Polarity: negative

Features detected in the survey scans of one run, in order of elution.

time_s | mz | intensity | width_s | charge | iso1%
601 | 209.833 | 6.1e0 | 6 | - | -
602 | 318.721 | 5.1e0 | 3 | - | -
602 | 103.918 | 1.2e1 | 6 | - | -
603 | 129.863 | 4.2e0 | 5 | - | -
604 | 170.837 | 4.6e1 | 3 | - | -
604 | 314.731 | 9.3e0 | 6 | - | -
604 | 114.942 | 6.8e0 | 5 | - | -
604 | 158.845 | 5.1e0 | 8 | - | -
605 | 162.981 | 1.4e1 | 7 | - | -
605 | 174.875 | 9.1e0 | 4 | - | -
605 | 206.824 | 7.1e0 | 5 | - | -
605 | 172.833 | 5.1e1 | 16 | - | -
606 | 138.872 | 7.4e0 | 4 | - | -
606 | 186.845 | 5.1e0 | 8 | - | -
607 | 145.931 | 1.4e1 | 2 | - | -
607 | 153.872 | 8.6e0 | 8 | - | -
607 | 163.846 | 7.2e0 | 3 | - | -
607 | 293.171 | 7.1e0 | 3 | - | -
607 | 314.739 | 9.1e0 | 5 | - | -
608 | 141.870 | 1.3e1 | 6 | - | -
608 | 134.896 | 1.3e1 | 6 | - | -
608 | 112.987 | 5.1e0 | 5 | - | -
609 | 137.007 | 3.1e1 | 8 | - | -
609 | 180.860 | 1.0e1 | 8 | - | -
609 | 183.012 | 9.1e0 | 6 | - | -
610 | 118.931 | 1.0e1 | 4 | - | -
610 | 173.873 | 1.0e1 | 7 | - | -
611 | 160.842 | 5.7e1 | 24 | - | -
611 | 177.855 | 1.2e1 | 4 | - | -
611 | 138.869 | 9.1e0 | 7 | - | -
611 | 206.969 | 8.1e0 | 6 | - | -
611 | 159.865 | 1.7e1 | 4 | - | -
611 | 103.923 | 1.3e1 | 6 | - | -
612 | 218.863 | 9.1e0 | 4 | - | -
613 | 199.805 | 4.5e1 | 10 | - | -
613 | 145.927 | 1.0e1 | 4 | - | -
613 | 110.943 | 5.1e0 | 4 | - | -
613 | 137.007 | 3.6e1 | 4 | - | -
613 | 127.870 | 2.9e1 | 39 | - | -
613 | 157.865 | 7.1e0 | 4 | - | -
613 | 181.836 | 7.1e0 | 4 | - | -
614 | 117.929 | 2.0e1 | 8 | - | -
614 | 122.900 | 6.1e0 | 5 | - | -
614 | 168.835 | 4.5e1 | 6 | - | -
614 | 174.833 | 2.7e1 | 7 | - | -
615 | 115.919 | 3.8e1 | 27 | - | -
615 | 146.939 | 1.1e1 | 4 | - | -
615 | 125.875 | 4.5e1 | 11 | - | -
615 | 159.861 | 1.2e1 | 4 | - | -
616 | 157.868 | 1.0e1 | 5 | - | -
616 | 180.855 | 7.4e0 | 4 | - | -
617 | 164.836 | 2.2e1 | 17 | - | -
617 | 100.933 | 2.2e1 | 7 | - | -
617 | 265.146 | 5.1e0 | 3 | - | -
618 | 122.895 | 1.0e1 | 5 | - | -
618 | 136.872 | 1.2e1 | 4 | - | -
618 | 182.856 | 6.1e0 | 5 | - | -
619 | 157.863 | 1.0e1 | 8 | - | -
619 | 100.926 | 1.8e1 | 4 | - | -
619 | 201.800 | 1.6e1 | 12 | - | -
619 | 114.932 | 9.1e0 | 8 | - | -
620 | 102.951 | 1.9e1 | 8 | - | -
620 | 318.732 | 8.1e0 | 5 | - | -
621 | 199.808 | 4.4e1 | 4 | - | -
621 | 168.837 | 4.3e1 | 33 | - | -
621 | 159.869 | 1.3e1 | 8 | - | -
622 | 134.991 | 7.1e0 | 4 | - | -
623 | 249.156 | 1.6e1 | 4 | - | -
623 | 179.839 | 1.1e1 | 4 | - | -
623 | 145.932 | 1.3e1 | 7 | - | -
624 | 314.736 | 8.1e0 | 4 | - | -
624 | 138.877 | 1.0e1 | 5 | - | -
624 | 129.878 | 4.1e0 | 5 | - | -
625 | 125.875 | 3.8e1 | 9 | - | -
625 | 174.828 | 2.2e1 | 6 | - | -
625 | 178.837 | 7.1e0 | 6 | - | -
625 | 186.851 | 6.1e0 | 5 | - | -
626 | 117.930 | 2.4e1 | 8 | - | -
626 | 418.958 | 8.1e0 | 4 | - | -
626 | 112.983 | 9.1e0 | 10 | - | -
626 | 153.875 | 7.1e0 | 8 | - | -
627 | 160.845 | 5.3e1 | 4 | - | -
627 | 173.867 | 1.1e1 | 2 | - | -
627 | 208.824 | 7.1e0 | 4 | - | -
627 | 134.984 | 6.1e0 | 3 | - | -
627 | 101.935 | 6.1e0 | 5 | - | -
628 | 151.881 | 1.0e1 | 5 | - | -
628 | 102.950 | 2.5e1 | 5 | - | -
628 | 134.897 | 2.1e1 | 10 | - | -
628 | 118.992 | 7.1e0 | 8 | - | -
628 | 249.150 | 7.1e0 | 4 | - | -
628 | 187.860 | 6.1e0 | 5 | - | -
629 | 162.840 | 5.8e1 | 8 | - | -
629 | 146.941 | 1.6e1 | 4 | - | -
629 | 138.867 | 8.1e0 | 4 | - | -
629 | 174.832 | 2.5e1 | 5 | - | -
629 | 158.843 | 5.1e0 | 4 | - | -
630 | 136.870 | 1.5e1 | 12 | - | -
630 | 112.990 | 7.1e0 | 5 | - | -
631 | 218.862 | 5.1e0 | 5 | - | -
632 | 163.856 | 1.5e1 | 5 | - | -
632 | 126.874 | 5.1e0 | 4 | - | -
633 | 141.867 | 1.6e1 | 6 | - | -
633 | 229.025 | 5.1e0 | 2 | - | -
634 | 170.834 | 5.8e1 | 30 | - | -
634 | 206.972 | 1.1e1 | 5 | - | -
634 | 179.843 | 9.1e0 | 3 | - | -
635 | 125.873 | 4.7e1 | 16 | - | -
635 | 137.010 | 4.2e1 | 8 | - | -
635 | 134.988 | 9.1e0 | 6 | - | -
635 | 265.147 | 8.1e0 | 7 | - | -
635 | 143.871 | 8.1e0 | 6 | - | -
635 | 218.865 | 5.2e0 | 5 | - | -
635 | 123.881 | 6.1e0 | 3 | - | -
636 | 100.928 | 1.9e1 | 7 | - | -
636 | 418.964 | 1.6e1 | 4 | - | -
636 | 163.863 | 1.5e1 | 5 | - | -
636 | 178.829 | 7.1e0 | 6 | - | -
636 | 118.907 | 5.1e0 | 4 | - | -
637 | 180.861 | 1.2e1 | 5 | - | -
637 | 103.918 | 8.1e0 | 6 | - | -
637 | 158.848 | 5.1e0 | 3 | - | -
638 | 102.947 | 2.4e1 | 12 | - | -
638 | 160.840 | 5.8e1 | 7 | - | -
638 | 199.803 | 4.1e1 | 4 | - | -
638 | 141.871 | 1.6e1 | 8 | - | -
639 | 125.876 | 3.7e1 | 7 | - | -
639 | 314.744 | 1.1e1 | 5 | - | -
639 | 112.985 | 7.1e0 | 4 | - | -
639 | 140.861 | 5.1e0 | 4 | - | -
639 | 164.838 | 2.3e1 | 10 | - | -
639 | 117.925 | 1.6e1 | 4 | - | -
640 | 118.991 | 8.1e0 | 4 | - | -
641 | 418.973 | 1.6e1 | 3 | - | -
641 | 201.799 | 1.0e1 | 5 | - | -
641 | 128.928 | 5.1e0 | 5 | - | -
641 | 137.006 | 3.6e1 | 5 | - | -
642 | 138.870 | 1.0e1 | 5 | - | -
643 | 174.875 | 6.9e0 | 4 | - | -
643 | 123.900 | 5.1e0 | 4 | - | -
643 | 100.933 | 2.3e1 | 9 | - | -
643 | 324.758 | 8.1e0 | 3 | - | -
644 | 164.836 | 2.2e1 | 10 | - | -
644 | 117.929 | 2.2e1 | 11 | - | -
644 | 153.871 | 1.0e1 | 3 | - | -
644 | 180.861 | 8.3e0 | 3 | - | -
644 | 314.726 | 6.1e0 | 5 | - | -
644 | 100.929 | 2.1e1 | 3 | - | -
645 | 405.276 | 1.2e1 | 2 | - | -
645 | 162.988 | 1.0e1 | 4 | - | -
645 | 129.872 | 7.8e0 | 4 | - | -
645 | 137.010 | 2.8e1 | 3 | - | -
645 | 176.836 | 1.3e1 | 3 | - | -
646 | 162.840 | 6.0e1 | 14 | - | -
646 | 174.830 | 3.2e1 | 12 | - | -
646 | 135.900 | 1.1e1 | 6 | - | -
646 | 178.863 | 5.1e0 | 3 | - | -
646 | 178.979 | 5.1e0 | 6 | - | -
647 | 114.940 | 1.1e1 | 7 | - | -
647 | 151.880 | 1.1e1 | 6 | - | -
647 | 125.874 | 4.7e1 | 17 | - | -
648 | 172.832 | 5.5e1 | 52 | - | -
648 | 114.932 | 6.5e0 | 4 | - | -
648 | 183.018 | 1.8e1 | 5 | - | -
648 | 118.989 | 5.0e0 | 5 | - | -
649 | 183.012 | 1.2e1 | 4 | - | -
649 | 216.847 | 6.1e0 | 5 | - | -
649 | 208.832 | 5.1e0 | 4 | - | -
650 | 128.929 | 7.1e0 | 4 | - | -
650 | 138.874 | 1.0e1 | 5 | - | -
650 | 100.917 | 6.1e0 | 5 | - | -
651 | 102.945 | 1.3e1 | 7 | - | -
651 | 118.930 | 6.1e0 | 4 | - | -
651 | 157.868 | 6.1e0 | 6 | - | -
652 | 127.870 | 2.9e1 | 23 | - | -
652 | 287.775 | 5.1e0 | 4 | - | -
652 | 178.979 | 1.1e1 | 4 | - | -
653 | 168.838 | 3.8e1 | 10 | - | -
653 | 112.985 | 1.0e1 | 9 | - | -
653 | 179.839 | 8.1e0 | 6 | - | -
653 | 135.899 | 5.1e0 | 4 | - | -
654 | 485.276 | 1.3e1 | 6 | - | -
654 | 418.974 | 1.1e1 | 5 | - | -
654 | 126.885 | 6.9e0 | 4 | - | -
655 | 160.844 | 5.7e1 | 11 | - | -
655 | 162.839 | 5.6e1 | 3 | - | -
655 | 117.928 | 2.6e1 | 10 | - | -
656 | 101.934 | 1.0e1 | 4 | - | -
656 | 123.903 | 7.4e0 | 3 | - | -
656 | 129.874 | 5.1e0 | 5 | - | -
656 | 102.949 | 1.6e1 | 3 | - | -
656 | 134.988 | 8.1e0 | 7 | - | -
657 | 180.864 | 1.6e1 | 2 | - | -
657 | 122.896 | 9.1e0 | 4 | - | -
659 | 114.937 | 1.0e1 | 6 | - | -
659 | 162.980 | 1.0e1 | 5 | - | -
660 | 100.941 | 1.4e1 | 5 | - | -
660 | 146.938 | 8.1e0 | 5 | - | -
660 | 104.910 | 5.2e0 | 4 | - | -
660 | 117.930 | 2.1e1 | 4 | - | -
660 | 181.848 | 4.7e0 | 4 | - | -
661 | 206.972 | 1.0e1 | 5 | - | -
661 | 138.868 | 6.1e0 | 4 | - | -
661 | 165.857 | 6.1e0 | 6 | - | -
662 | 316.727 | 1.0e1 | 3 | - | -
662 | 183.012 | 1.0e1 | 6 | - | -
663 | 160.842 | 5.9e1 | 14 | - | -
663 | 143.863 | 9.1e0 | 5 | - | -
663 | 128.877 | 5.1e0 | 4 | - | -
663 | 112.984 | 8.1e0 | 5 | - | -
664 | 117.926 | 1.8e1 | 5 | - | -
664 | 134.987 | 1.1e1 | 8 | - | -
664 | 485.290 | 1.1e1 | 4 | - | -
664 | 314.732 | 9.1e0 | 4 | - | -
664 | 136.909 | 8.6e0 | 4 | - | -
666 | 160.845 | 6.3e1 | 12 | - | -
666 | 137.008 | 3.5e1 | 15 | - | -
666 | 159.861 | 1.1e1 | 4 | - | -
666 | 118.993 | 6.1e0 | 7 | - | -
668 | 159.871 | 1.4e1 | 4 | - | -
668 | 112.987 | 7.1e0 | 5 | - | -
668 | 293.179 | 6.1e0 | 6 | - | -
668 | 241.807 | 6.1e0 | 5 | - | -
668 | 328.759 | 5.5e0 | 4 | - | -
668 | 265.149 | 2.4e1 | 3 | - | -
668 | 314.726 | 1.2e1 | 3 | - | -
668 | 163.866 | 9.1e0 | 3 | - | -
668 | 184.855 | 5.1e0 | 4 | - | -
669 | 153.871 | 9.6e0 | 16 | - | -
669 | 174.829 | 2.9e1 | 12 | - | -
669 | 140.864 | 4.1e0 | 4 | - | -
670 | 174.825 | 2.3e1 | 4 | - | -
670 | 405.274 | 1.7e1 | 9 | - | -
670 | 134.872 | 1.6e1 | 5 | - | -
670 | 102.944 | 1.5e1 | 5 | - | -
671 | 125.871 | 3.9e1 | 4 | - | -
672 | 199.806 | 4.5e1 | 36 | - | -
672 | 297.156 | 9.1e0 | 5 | - | -
672 | 318.716 | 6.1e0 | 8 | - | -
672 | 122.895 | 7.1e0 | 4 | - | -
673 | 206.975 | 8.1e0 | 6 | - | -
673 | 122.889 | 7.1e0 | 4 | - | -
673 | 112.987 | 7.9e0 | 4 | - | -
674 | 117.928 | 1.8e1 | 10 | - | -
674 | 127.871 | 3.0e1 | 8 | - | -
674 | 136.874 | 1.7e1 | 4 | - | -
674 | 129.867 | 6.2e0 | 5 | - | -
675 | 103.921 | 9.1e0 | 14 | - | -
675 | 205.835 | 4.1e0 | 4 | - | -
675 | 183.014 | 1.3e1 | 5 | - | -
676 | 162.840 | 5.8e1 | 82 | - | -
676 | 115.923 | 4.2e1 | 5 | - | -
676 | 141.869 | 1.6e1 | 11 | - | -
676 | 314.742 | 8.1e0 | 3 | - | -
677 | 136.869 | 1.5e1 | 3 | - | -
677 | 339.203 | 1.1e1 | 3 | - | -
677 | 207.834 | 9.9e0 | 4 | - | -
677 | 162.985 | 1.2e1 | 5 | - | -
677 | 128.879 | 8.1e0 | 3 | - | -
677 | 165.868 | 4.2e0 | 5 | - | -
678 | 159.867 | 1.3e1 | 5 | - | -
678 | 144.911 | 5.1e0 | 4 | - | -
678 | 126.878 | 4.1e0 | 3 | - | -
678 | 195.812 | 6.2e1 | 20 | - | -
678 | 265.151 | 4.0e1 | 8 | - | -
678 | 174.832 | 2.7e1 | 3 | - | -
678 | 102.950 | 1.5e1 | 10 | - | -
679 | 199.809 | 4.1e1 | 19 | - | -
679 | 151.884 | 8.1e0 | 7 | - | -
679 | 206.831 | 8.1e0 | 5 | - | -
680 | 127.873 | 2.7e1 | 7 | - | -
680 | 100.930 | 2.3e1 | 3 | - | -
680 | 128.927 | 4.1e0 | 4 | - | -
681 | 176.832 | 1.3e1 | 3 | - | -
682 | 118.994 | 7.1e0 | 7 | - | -
682 | 297.152 | 7.1e0 | 4 | - | -
683 | 265.146 | 5.2e1 | 11 | - | -
683 | 405.264 | 1.4e1 | 4 | - | -
684 | 182.859 | 1.1e1 | 4 | - | -
684 | 178.867 | 7.1e0 | 4 | - | -
685 | 135.899 | 6.1e0 | 4 | - | -
685 | 129.867 | 6.1e0 | 4 | - | -
685 | 293.180 | 6.1e0 | 5 | - | -
685 | 137.007 | 3.1e1 | 8 | - | -
685 | 162.982 | 1.1e1 | 3 | - | -
686 | 102.950 | 1.4e1 | 5 | - | -
686 | 134.987 | 9.1e0 | 6 | - | -
686 | 136.899 | 1.3e1 | 4 | - | -
686 | 153.869 | 1.2e1 | 5 | - | -
687 | 485.283 | 2.0e1 | 6 | - | -
687 | 176.835 | 1.5e1 | 7 | - | -
687 | 183.014 | 1.2e1 | 14 | - | -
687 | 101.936 | 8.1e0 | 4 | - | -
688 | 174.829 | 2.9e1 | 9 | - | -
688 | 134.890 | 2.6e1 | 3 | - | -
688 | 159.864 | 8.1e0 | 7 | - | -
688 | 181.838 | 6.1e0 | 5 | - | -
688 | 114.935 | 8.1e0 | 4 | - | -
688 | 112.985 | 6.1e0 | 3 | - | -
689 | 164.841 | 2.2e1 | 9 | - | -
689 | 136.871 | 1.3e1 | 6 | - | -
689 | 177.849 | 1.0e1 | 8 | - | -
689 | 207.833 | 5.1e0 | 4 | - | -
690 | 100.932 | 2.0e1 | 16 | - | -
690 | 162.980 | 1.0e1 | 7 | - | -
690 | 128.880 | 6.1e0 | 5 | - | -
690 | 155.869 | 5.1e0 | 5 | - | -
690 | 339.200 | 1.0e1 | 6 | - | -
691 | 118.998 | 7.2e0 | 3 | - | -
691 | 405.272 | 1.2e1 | 4 | - | -
693 | 127.872 | 2.1e1 | 7 | - | -
693 | 405.266 | 1.8e1 | 4 | - | -
693 | 103.917 | 9.1e0 | 7 | - | -
694 | 118.994 | 6.4e0 | 6 | - | -
694 | 174.829 | 2.8e1 | 6 | - | -
694 | 159.871 | 8.4e0 | 3 | - | -
695 | 137.007 | 2.9e1 | 8 | - | -
695 | 316.728 | 7.9e0 | 4 | - | -
695 | 314.729 | 8.1e0 | 6 | - | -
696 | 102.911 | 6.0e0 | 8 | - | -
696 | 265.151 | 4.3e1 | 17 | - | -
696 | 161.861 | 1.7e1 | 5 | - | -
696 | 318.730 | 1.0e1 | 2 | - | -
696 | 145.928 | 7.1e0 | 6 | - | -
696 | 293.185 | 6.1e0 | 6 | - | -
697 | 172.833 | 5.3e1 | 18 | - | -
697 | 135.896 | 7.5e0 | 7 | - | -
697 | 102.950 | 1.3e1 | 6 | - | -
698 | 201.810 | 1.1e1 | 3 | - | -
699 | 117.928 | 2.0e1 | 16 | - | -
700 | 297.157 | 1.3e1 | 4 | - | -
700 | 102.944 | 1.1e1 | 3 | - | -
700 | 112.987 | 9.1e0 | 4 | - | -
701 | 265.145 | 3.8e1 | 3 | - | -
701 | 199.808 | 3.7e1 | 12 | - | -
702 | 174.831 | 3.5e1 | 5 | - | -
702 | 140.862 | 5.1e0 | 2 | - | -
702 | 159.868 | 1.4e1 | 3 | - | -
703 | 168.835 | 5.2e1 | 5 | - | -
703 | 101.944 | 7.1e0 | 6 | - | -
703 | 406.263 | 8.1e0 | 5 | - | -
704 | 126.882 | 7.1e0 | 8 | - | -
704 | 127.870 | 2.7e1 | 10 | - | -
705 | 117.927 | 1.5e1 | 3 | - | -
705 | 339.205 | 7.8e0 | 5 | - | -
705 | 201.804 | 1.2e1 | 4 | - | -
705 | 123.902 | 5.1e0 | 5 | - | -
706 | 137.009 | 3.3e1 | 16 | - | -
706 | 314.729 | 9.1e0 | 8 | - | -
706 | 176.830 | 1.4e1 | 6 | - | -
707 | 143.866 | 1.1e1 | 6 | - | -
707 | 163.870 | 6.7e0 | 3 | - | -
707 | 134.989 | 9.1e0 | 4 | - | -
708 | 199.804 | 4.2e1 | 16 | - | -
708 | 118.931 | 6.1e0 | 7 | - | -
708 | 118.925 | 1.0e1 | 5 | - | -
708 | 122.893 | 6.1e0 | 5 | - | -
709 | 134.886 | 3.6e1 | 4 | - | -
709 | 138.872 | 2.1e1 | 8 | - | -
709 | 136.871 | 1.7e1 | 5 | - | -
709 | 163.862 | 7.1e0 | 3 | - | -
709 | 103.917 | 7.4e0 | 9 | - | -
709 | 178.861 | 7.1e0 | 4 | - | -
710 | 195.812 | 5.5e1 | 14 | - | -
710 | 127.874 | 2.1e1 | 12 | - | -
710 | 135.900 | 1.2e1 | 9 | - | -
710 | 164.834 | 2.0e1 | 11 | - | -
710 | 178.974 | 6.1e0 | 3 | - | -
711 | 145.934 | 6.1e0 | 5 | - | -
711 | 174.829 | 3.1e1 | 8 | - | -
711 | 117.928 | 2.1e1 | 12 | - | -
711 | 141.866 | 1.3e1 | 4 | - | -
712 | 183.010 | 8.5e0 | 6 | - | -
712 | 151.875 | 5.1e0 | 5 | - | -
713 | 134.890 | 3.7e1 | 5 | - | -
713 | 158.851 | 7.4e0 | 3 | - | -
713 | 177.853 | 4.9e0 | 3 | - | -
713 | 485.283 | 1.8e1 | 3 | - | -
713 | 180.857 | 1.2e1 | 4 | - | -
714 | 118.996 | 9.1e0 | 8 | - | -
715 | 127.869 | 2.1e1 | 4 | - | -
715 | 205.833 | 5.1e0 | 4 | - | -
716 | 314.725 | 8.1e0 | 8 | - | -
716 | 178.984 | 7.1e0 | 4 | - | -
718 | 112.985 | 1.0e1 | 11 | - | -
718 | 279.173 | 5.4e0 | 4 | - | -
718 | 136.880 | 3.5e1 | 6 | - | -
718 | 100.930 | 2.5e1 | 20 | - | -
720 | 102.946 | 1.2e1 | 7 | - | -
720 | 206.969 | 7.1e0 | 5 | - | -
720 | 151.876 | 6.1e0 | 4 | - | -
720 | 179.848 | 8.1e0 | 4 | - | -
721 | 137.011 | 2.8e1 | 6 | - | -
722 | 195.811 | 5.9e1 | 3 | - | -
722 | 485.289 | 2.7e1 | 9 | - | -
722 | 162.977 | 8.1e0 | 6 | - | -
722 | 199.807 | 3.8e1 | 14 | - | -
722 | 179.842 | 7.7e0 | 4 | - | -
723 | 265.148 | 1.3e1 | 6 | - | -
723 | 129.865 | 6.1e0 | 4 | - | -
